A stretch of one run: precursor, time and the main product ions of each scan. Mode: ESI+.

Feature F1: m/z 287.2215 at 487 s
masses <- c(53.0026, 55.0546, 69.0700, 111.1169)
heights <- c(12, 19, 100, 51)

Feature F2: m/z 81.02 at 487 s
masses <- c(63.0067, 64.0145, 64.9859, 65.9937, 81.0171)
heights <- c(24, 8, 4, 100, 85)

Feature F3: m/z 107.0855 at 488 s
masses <- c(53.0389, 62.9901, 65.0388, 79.0543, 91.0543, 105.0699, 107.0856)
heights <- c(6, 6, 34, 24, 100, 22, 40)

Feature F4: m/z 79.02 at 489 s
masses <- c(61.0109, 62.0187, 62.9902, 63.9979, 79.0212)
heights <- c(24, 8, 4, 100, 81)

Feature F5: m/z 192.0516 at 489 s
masses <- c(67.0293, 69.0085, 77.0135, 92.0244, 94.0401, 112.0506, 119.0353, 122.0350, 137.0459, 140.0455, 147.0303, 149.0459, 165.0409, 192.0517)
heights <- c(100, 15, 14, 63, 17, 23, 43, 13, 42, 17, 48, 38, 15, 94)

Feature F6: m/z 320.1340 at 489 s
masses <- c(53.0390, 55.0182, 60.0447, 65.0388, 67.0544, 68.0496, 80.0495, 81.0335, 84.0444, 94.0652, 95.0491, 96.0444, 120.0444, 121.0285)
heights <- c(14, 11, 13, 32, 18, 26, 15, 13, 11, 17, 15, 13, 12, 100)

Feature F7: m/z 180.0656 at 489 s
masses <- c(51.0234, 53.0390, 95.0492, 105.0336)
heights <- c(5, 36, 10, 100)

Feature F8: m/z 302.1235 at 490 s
masses <- c(53.0390, 55.0182, 65.0388, 67.0544, 68.0496, 80.0495, 81.0335, 94.0652, 96.0444, 108.0444, 110.0602, 120.0446, 121.0285, 122.0600)
heights <- c(13, 15, 36, 18, 12, 21, 12, 14, 12, 11, 12, 11, 100, 10)

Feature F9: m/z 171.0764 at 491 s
masses <- c(55.0546, 68.0496, 72.0445, 81.0448, 84.0444, 95.0604, 96.0682, 97.0761, 125.0711, 130.0500, 171.0766)
heights <- c(5, 6, 11, 6, 21, 43, 100, 21, 40, 6, 50)

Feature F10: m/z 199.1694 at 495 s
masses <- c(53.0026, 55.0546, 69.0700, 83.0855, 111.1169)
heights <- c(11, 20, 100, 4, 32)

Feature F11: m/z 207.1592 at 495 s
masses <- c(53.0026, 53.0390, 55.0546, 57.0338, 57.0702, 69.0336, 81.0336, 83.0855, 89.0597, 97.0285, 101.0961, 107.0703, 133.0860)
heights <- c(8, 6, 25, 5, 52, 15, 21, 6, 100, 13, 11, 7, 7)

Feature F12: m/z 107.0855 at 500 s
masses <- c(53.0389, 62.9901, 65.0388, 79.0543, 91.0543, 105.0700, 107.0856)
heights <- c(4, 5, 27, 21, 100, 23, 30)

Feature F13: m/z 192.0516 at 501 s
masses <- c(67.0292, 69.0085, 77.0134, 92.0243, 94.0400, 112.0506, 119.0353, 124.0506, 137.0458, 140.0456, 147.0301, 149.0459, 165.0408, 192.0516)
heights <- c(96, 19, 17, 69, 20, 29, 42, 14, 35, 16, 54, 43, 20, 100)

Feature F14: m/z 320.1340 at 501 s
masses <- c(53.0390, 55.0182, 60.0447, 65.0388, 67.0544, 68.0496, 80.0495, 81.0335, 84.0445, 94.0652, 96.0444, 97.0285, 108.0444, 121.0284)
heights <- c(12, 13, 14, 35, 16, 22, 19, 15, 15, 14, 15, 11, 13, 100)

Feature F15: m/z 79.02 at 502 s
masses <- c(61.0109, 62.0187, 63.9979, 79.0212)
heights <- c(25, 8, 100, 87)

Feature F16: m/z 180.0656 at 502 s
masses <- c(51.0234, 53.0390, 95.0492, 105.0336)
heights <- c(5, 33, 9, 100)

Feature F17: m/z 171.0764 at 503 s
masses <- c(56.0498, 60.0447, 72.0445, 84.0444, 95.0604, 96.0682, 97.0761, 125.0710, 130.0500, 171.0765)
heights <- c(13, 4, 6, 100, 20, 44, 10, 18, 16, 24)

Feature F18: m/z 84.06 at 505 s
masses <- c(53.0026, 56.0499)
heights <- c(70, 100)

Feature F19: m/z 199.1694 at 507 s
masses <- c(53.0026, 55.0546, 69.0700, 111.1169)
heights <- c(10, 19, 100, 32)

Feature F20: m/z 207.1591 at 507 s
masses <- c(53.0026, 53.0390, 55.0546, 57.0703, 59.0494, 69.0336, 81.0337, 83.0856, 89.0598, 97.0285, 101.0962, 107.0704, 130.0863, 133.0860)
heights <- c(11, 4, 27, 64, 5, 6, 10, 8, 100, 4, 10, 9, 4, 4)

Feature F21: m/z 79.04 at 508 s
masses <- c(61.0110, 62.0188, 62.9902, 63.9980)
heights <- c(26, 8, 4, 100)

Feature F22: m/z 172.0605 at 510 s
masses <- c(56.0499, 84.0445, 102.0550, 130.0500)
heights <- c(11, 100, 8, 39)

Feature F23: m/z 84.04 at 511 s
masses <- c(53.0026, 56.0499)
heights <- c(62, 100)

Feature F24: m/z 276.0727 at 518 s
masses <- c(63.0232, 78.0339, 80.0495, 88.0758, 90.0340, 105.0448, 130.0401, 132.0557, 157.0511, 185.0461, 202.0726, 216.0406, 230.0676, 258.0624)
heights <- c(18, 20, 46, 18, 29, 64, 53, 28, 30, 26, 37, 100, 19, 26)

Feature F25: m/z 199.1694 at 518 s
masses <- c(53.0026, 55.0546, 69.0700, 111.1170)
heights <- c(10, 16, 100, 32)

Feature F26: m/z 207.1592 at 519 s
masses <- c(53.0026, 55.0546, 57.0703, 73.0648, 83.0856, 89.0598, 101.0962, 107.0705, 133.0862)
heights <- c(8, 20, 61, 6, 6, 100, 12, 9, 6)

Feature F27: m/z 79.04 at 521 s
masses <- c(61.0109, 62.0187, 62.9902, 63.9980)
heights <- c(27, 7, 5, 100)

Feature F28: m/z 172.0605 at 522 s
masses <- c(56.0498, 84.0444, 102.0550, 130.0499)
heights <- c(11, 100, 8, 39)

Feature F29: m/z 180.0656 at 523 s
masses <- c(51.0234, 53.0390, 95.0492, 105.0336)
heights <- c(5, 36, 9, 100)

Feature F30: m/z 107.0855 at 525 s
masses <- c(53.0389, 62.9901, 65.0388, 79.0542, 91.0542, 105.0699, 107.0855)
heights <- c(4, 7, 31, 24, 100, 19, 30)

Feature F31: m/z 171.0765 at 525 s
masses <- c(55.0546, 56.0499, 68.0496, 72.0445, 81.0448, 84.0444, 95.0604, 96.0682, 97.0761, 125.0710, 130.0500, 171.0765)
heights <- c(6, 11, 6, 9, 7, 83, 44, 100, 21, 42, 16, 53)

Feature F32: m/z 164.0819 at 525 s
masses <- c(53.0390, 80.0495, 96.0444, 123.0553)
heights <- c(7, 65, 21, 100)

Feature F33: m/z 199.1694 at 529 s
masses <- c(53.0026, 55.0546, 69.0700, 111.1169)
heights <- c(12, 20, 100, 33)

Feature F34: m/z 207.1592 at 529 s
masses <- c(53.0025, 55.0546, 57.0702, 83.0855, 89.0597, 101.0961, 107.0704, 130.0864, 133.0859)
heights <- c(5, 27, 61, 7, 100, 13, 8, 6, 8)

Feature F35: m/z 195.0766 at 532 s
masses <- c(53.0390, 80.0495, 89.0596, 92.0494, 96.0444, 104.0495, 120.0445, 122.0601, 131.0605, 132.0445, 149.0711, 154.1227, 160.0394, 177.0660)
heights <- c(6, 7, 30, 16, 21, 89, 30, 7, 90, 44, 66, 11, 14, 100)

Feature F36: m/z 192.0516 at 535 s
masses <- c(67.0293, 69.0084, 92.0244, 94.0400, 112.0506, 119.0353, 122.0350, 124.0506, 137.0459, 140.0456, 147.0302, 149.0459, 165.0407, 192.0517)
heights <- c(92, 13, 66, 17, 28, 35, 14, 18, 41, 18, 51, 36, 16, 100)

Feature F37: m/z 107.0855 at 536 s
masses <- c(53.0390, 62.9902, 65.0388, 79.0543, 91.0543, 105.0700, 107.0856)
heights <- c(4, 6, 27, 20, 100, 22, 30)

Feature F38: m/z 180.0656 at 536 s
masses <- c(51.0233, 53.0390, 95.0492, 105.0336)
heights <- c(5, 33, 8, 100)

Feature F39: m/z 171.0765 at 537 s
masses <- c(55.0546, 68.0496, 72.0445, 81.0448, 84.0444, 95.0604, 96.0682, 97.0761, 125.0710, 130.0500, 171.0765)
heights <- c(4, 6, 7, 5, 23, 41, 100, 19, 43, 6, 51)

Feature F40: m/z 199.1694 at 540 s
masses <- c(53.0026, 55.0546, 69.0700, 111.1169)
heights <- c(13, 18, 100, 35)

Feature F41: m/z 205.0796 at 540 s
masses <- c(104.0495, 106.0652, 131.0604, 163.0325, 164.0403, 205.0795)
heights <- c(4, 28, 16, 26, 100, 17)

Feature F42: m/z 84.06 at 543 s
masses <- c(53.0026, 56.0498)
heights <- c(100, 78)

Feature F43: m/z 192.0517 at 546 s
masses <- c(67.0293, 69.0085, 77.0135, 92.0244, 94.0401, 112.0507, 119.0354, 124.0506, 137.0459, 140.0456, 147.0302, 149.0460, 165.0408, 192.0517)
heights <- c(93, 15, 13, 61, 20, 26, 36, 16, 44, 19, 53, 45, 13, 100)

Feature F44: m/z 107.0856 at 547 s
masses <- c(53.0389, 62.9902, 65.0388, 79.0543, 91.0543, 105.0699, 107.0856)
heights <- c(4, 12, 31, 22, 100, 23, 35)

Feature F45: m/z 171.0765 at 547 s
masses <- c(55.0546, 68.0496, 72.0444, 81.0448, 84.0444, 95.0604, 96.0682, 97.0761, 125.0710, 130.0500, 171.0765)
heights <- c(5, 6, 9, 6, 15, 42, 100, 22, 42, 4, 47)

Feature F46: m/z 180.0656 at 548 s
masses <- c(51.0234, 53.0390, 81.0335, 95.0491, 105.0336)
heights <- c(5, 33, 4, 8, 100)

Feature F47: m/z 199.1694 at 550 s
masses <- c(53.0026, 55.0546, 69.0700, 73.0284, 111.1169)
heights <- c(11, 19, 100, 5, 35)

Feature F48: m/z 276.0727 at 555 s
masses <- c(78.0338, 80.0495, 105.0448, 130.0401, 132.0558, 157.0509, 159.0665, 160.0508, 185.0460, 188.0454, 202.0725, 216.0405, 230.0674, 258.0626)
heights <- c(14, 26, 72, 100, 22, 37, 13, 20, 49, 15, 61, 20, 76, 21)

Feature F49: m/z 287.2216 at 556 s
masses <- c(53.0026, 55.0546, 69.0700, 83.0856, 111.1169)
heights <- c(12, 19, 100, 4, 56)

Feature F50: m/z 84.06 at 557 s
masses <- c(53.0026, 53.9978, 56.0499)
heights <- c(100, 5, 96)

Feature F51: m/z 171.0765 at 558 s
masses <- c(55.0546, 68.0496, 72.0445, 81.0448, 84.0445, 95.0604, 96.0683, 97.0761, 125.0711, 171.0766)
heights <- c(4, 7, 11, 7, 14, 42, 100, 19, 41, 51)

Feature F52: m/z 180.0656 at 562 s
masses <- c(51.0234, 53.0390, 95.0492, 105.0336)
heights <- c(4, 33, 7, 100)

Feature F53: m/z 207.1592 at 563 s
masses <- c(53.0026, 55.0546, 57.0702, 73.0648, 83.0856, 89.0597, 101.0961, 107.0703, 130.0865, 133.0860)
heights <- c(6, 27, 60, 4, 6, 100, 10, 8, 6, 5)

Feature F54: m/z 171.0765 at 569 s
masses <- c(55.0546, 68.0496, 72.0445, 81.0448, 84.0445, 89.0710, 95.0604, 96.0682, 97.0761, 125.0711, 130.0501, 171.0766)
heights <- c(5, 6, 10, 6, 15, 6, 43, 100, 22, 42, 4, 54)

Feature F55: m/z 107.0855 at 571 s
masses <- c(53.0390, 62.9902, 65.0388, 79.0543, 91.0543, 105.0700, 107.0856)
heights <- c(5, 19, 32, 23, 100, 24, 30)

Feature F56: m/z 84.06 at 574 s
masses <- c(53.0026, 56.0498)
heights <- c(100, 88)

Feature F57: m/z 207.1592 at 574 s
masses <- c(53.0026, 55.0546, 57.0702, 83.0856, 89.0597, 101.0962, 107.0703)
heights <- c(5, 26, 57, 7, 100, 15, 5)

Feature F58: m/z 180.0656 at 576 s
masses <- c(53.0390, 77.0386, 95.0492, 105.0336)
heights <- c(33, 4, 11, 100)

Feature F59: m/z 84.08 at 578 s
masses <- c(53.0026, 53.9978, 56.0499, 84.0809)
heights <- c(100, 9, 83, 81)

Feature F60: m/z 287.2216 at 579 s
masses <- c(53.0026, 55.0546, 69.0700, 111.1170)
heights <- c(11, 18, 100, 53)

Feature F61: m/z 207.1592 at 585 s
masses <- c(53.0026, 55.0546, 57.0702, 83.0855, 89.0597, 101.0962, 107.0703, 130.0863, 133.0858)
heights <- c(8, 24, 59, 6, 100, 11, 7, 5, 6)

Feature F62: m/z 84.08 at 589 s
masses <- c(53.0026, 56.0499, 84.0809)
heights <- c(99, 89, 100)

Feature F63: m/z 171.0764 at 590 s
masses <- c(55.0546, 68.0497, 72.0445, 81.0448, 84.0445, 89.0710, 95.0605, 96.0683, 97.0761, 125.0711, 171.0766)
heights <- c(6, 6, 11, 6, 9, 4, 45, 100, 21, 41, 51)

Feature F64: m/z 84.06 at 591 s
masses <- c(53.0026, 56.0498)
heights <- c(100, 82)

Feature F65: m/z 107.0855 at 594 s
masses <- c(65.0388, 79.0543, 91.0543, 105.0700, 107.0856)
heights <- c(28, 23, 100, 20, 33)

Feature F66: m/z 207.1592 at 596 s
masses <- c(53.0026, 55.0546, 57.0702, 73.0648, 83.0855, 89.0598, 101.0962, 107.0703, 133.0860)
heights <- c(6, 29, 49, 5, 6, 100, 12, 9, 8)

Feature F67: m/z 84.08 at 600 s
masses <- c(53.0026, 56.0498, 84.0808)
heights <- c(100, 71, 90)

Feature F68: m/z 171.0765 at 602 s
masses <- c(68.0496, 72.0444, 81.0447, 84.0444, 95.0604, 96.0682, 97.0761, 125.0710, 171.0765)
heights <- c(6, 10, 7, 10, 45, 100, 23, 43, 54)

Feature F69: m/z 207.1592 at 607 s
masses <- c(53.0025, 55.0546, 57.0702, 83.0855, 89.0598, 101.0961, 107.0704, 133.0861)
heights <- c(7, 25, 56, 5, 100, 13, 6, 8)

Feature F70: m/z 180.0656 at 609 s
masses <- c(51.0234, 53.0390, 95.0491, 105.0336)
heights <- c(5, 36, 9, 100)

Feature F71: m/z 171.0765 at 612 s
masses <- c(55.0546, 68.0496, 72.0444, 81.0448, 84.0444, 95.0604, 96.0682, 97.0761, 125.0710, 171.0765)
heights <- c(4, 7, 8, 6, 7, 44, 100, 23, 41, 52)

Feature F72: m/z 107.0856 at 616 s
masses <- c(53.0389, 65.0388, 79.0543, 91.0542, 105.0699, 107.0855)
heights <- c(5, 29, 23, 100, 23, 38)

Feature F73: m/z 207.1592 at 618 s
masses <- c(53.0026, 55.0546, 57.0702, 73.0648, 83.0854, 89.0597, 101.0962, 107.0704, 133.0861)
heights <- c(6, 27, 61, 4, 8, 100, 13, 6, 7)

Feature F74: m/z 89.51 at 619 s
masses <- c(71.0686, 72.0445, 72.0809)
heights <- c(12, 100, 12)

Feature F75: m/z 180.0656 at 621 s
masses <- c(51.0233, 53.0390, 95.0492, 105.0335)
heights <- c(5, 31, 7, 100)

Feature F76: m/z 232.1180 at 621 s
masses <- c(56.0498, 68.0496, 74.0237, 74.0600, 82.0651, 85.0284, 86.0600, 87.0441, 94.0652, 102.0550, 110.0600, 112.0757, 140.0706, 168.0657)
heights <- c(100, 18, 19, 51, 84, 49, 33, 29, 79, 63, 49, 27, 88, 17)

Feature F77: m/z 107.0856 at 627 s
masses <- c(53.0390, 65.0388, 67.0544, 79.0543, 91.0543, 105.0700, 107.0856)
heights <- c(5, 33, 4, 24, 100, 24, 34)

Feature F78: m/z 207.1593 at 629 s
masses <- c(53.0026, 55.0546, 57.0702, 73.0648, 83.0855, 89.0597, 101.0961, 107.0702, 130.0862, 133.0860)
heights <- c(9, 27, 59, 4, 7, 100, 12, 9, 7, 5)

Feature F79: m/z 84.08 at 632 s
masses <- c(53.0026, 53.9978, 56.0498, 84.0808)
heights <- c(100, 9, 87, 84)

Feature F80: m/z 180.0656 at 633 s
masses <- c(53.0390, 95.0492, 105.0336)
heights <- c(34, 10, 100)

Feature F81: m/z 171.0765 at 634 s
masses <- c(68.0496, 72.0445, 81.0448, 84.0444, 95.0604, 96.0682, 97.0761, 125.0710, 171.0765)
heights <- c(7, 7, 5, 4, 42, 100, 22, 42, 48)

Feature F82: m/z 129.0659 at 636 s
masses <- c(53.0026, 55.0294, 55.0546, 56.0498, 57.0702, 58.0654, 68.9972, 69.0700, 73.0648, 83.0604, 84.0444, 88.0757, 101.0709, 129.0658)
heights <- c(5, 33, 16, 35, 8, 24, 7, 30, 9, 14, 6, 8, 25, 100)

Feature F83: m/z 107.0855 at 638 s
masses <- c(53.0390, 65.0388, 67.0544, 79.0543, 91.0543, 92.0620, 105.0700, 107.0856)
heights <- c(6, 27, 5, 22, 100, 4, 22, 35)

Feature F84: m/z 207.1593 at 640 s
masses <- c(53.0026, 55.0546, 57.0702, 83.0855, 89.0597, 101.0961, 107.0704, 133.0857)
heights <- c(8, 29, 61, 6, 100, 13, 8, 8)

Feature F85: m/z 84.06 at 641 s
masses <- c(53.0026, 56.0498)
heights <- c(98, 100)

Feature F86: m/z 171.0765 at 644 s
masses <- c(68.0496, 72.0444, 81.0448, 84.0444, 95.0604, 96.0682, 97.0760, 125.0710, 171.0764)
heights <- c(6, 6, 7, 5, 44, 100, 20, 42, 57)

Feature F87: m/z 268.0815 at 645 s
masses <- c(91.0543, 98.9843, 103.0543, 117.0574, 118.0652, 130.0652, 131.0731, 134.0601, 136.0619, 148.0758, 160.0758, 162.0550, 176.0708, 250.0710)
heights <- c(21, 22, 25, 92, 40, 67, 20, 22, 24, 30, 18, 42, 31, 100)

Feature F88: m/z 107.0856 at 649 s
masses <- c(65.0388, 79.0543, 91.0543, 105.0700, 107.0856)
heights <- c(26, 23, 100, 21, 35)

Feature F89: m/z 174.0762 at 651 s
masses <- c(53.0025, 60.0447, 68.0496, 69.0336, 70.0287, 70.0652, 71.0128, 71.0491, 85.0284, 97.0284, 114.0550, 115.0390, 133.0715, 174.0761)
heights <- c(9, 27, 24, 22, 9, 45, 8, 9, 61, 33, 100, 28, 8, 27)

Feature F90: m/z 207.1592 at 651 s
masses <- c(53.0025, 55.0546, 57.0702, 59.0494, 83.0856, 89.0597, 101.0961, 107.0703, 133.0860)
heights <- c(6, 27, 60, 4, 5, 100, 13, 8, 7)

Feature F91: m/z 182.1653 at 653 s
masses <- c(55.0546, 56.0499, 57.0451, 67.0544, 69.0700, 70.0653, 80.0495, 81.0699, 108.0445, 109.1014, 126.1278, 140.1436, 182.1654)
heights <- c(9, 17, 15, 28, 5, 12, 5, 8, 10, 6, 100, 6, 47)

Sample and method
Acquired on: Q Exactive
Run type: standard
Material: metabolite standard mixture 2 (amino acids, organic acids, sugars, lactones, carnitine, choline)
Method: MS/MS fragmentation, positive mode
Study: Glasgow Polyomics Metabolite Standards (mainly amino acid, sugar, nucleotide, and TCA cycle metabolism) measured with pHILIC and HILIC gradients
